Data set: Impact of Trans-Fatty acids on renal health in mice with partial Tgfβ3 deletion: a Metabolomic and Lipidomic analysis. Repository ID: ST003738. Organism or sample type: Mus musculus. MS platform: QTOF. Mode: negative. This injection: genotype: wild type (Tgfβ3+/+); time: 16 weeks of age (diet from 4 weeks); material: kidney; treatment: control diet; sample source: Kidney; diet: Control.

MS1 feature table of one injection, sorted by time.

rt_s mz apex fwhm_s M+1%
137 698.389 1.7e3 9 43
137 766.416 1.3e3 21 51
137 688.383 1.1e3 18 -
138 104.929 1.2e3 65 -
138 119.009 1.1e3 7 -
139 624.203 1.9e3 8 36
139 592.265 1.7e3 9 -
139 669.200 1.2e3 7 -
139 750.418 1.1e3 43 -
141 568.266 2.4e3 9 35
141 600.203 2.3e3 8 35
141 645.201 1.5e3 8 -
142 450.263 1.0e3 13 -
143 305.216 1.8e3 9 -
143 780.429 1.1e3 24 -
143 592.326 9.5e2 22 -
144 694.393 2.6e3 17 -
144 614.342 1.4e3 24 -
144 118.942 1.1e3 531 -
145 792.431 1.0e3 40 -
147 469.284 1.9e3 8 31
148 331.028 1.4e3 159 -
148 195.913 1.1e3 103 -
149 509.289 2.7e3 8 32
149 566.316 2.0e3 6 44
149 513.310 1.3e3 8 -
149 610.337 1.2e3 9 -
149 678.363 9.8e2 25 -
149 152.994 9.6e2 7 -
150 726.419 2.2e3 20 47
150 239.905 1.7e3 81 -
150 695.396 1.1e3 23 -
150 794.444 1.1e3 24 -
151 606.341 1.6e3 16 37
152 590.345 2.2e3 12 39
152 183.010 1.2e3 28 -
152 734.144 1.1e3 14 -
153 762.420 1.1e3 28 -
154 608.354 2.8e3 13 34
154 536.299 9.6e2 8 -
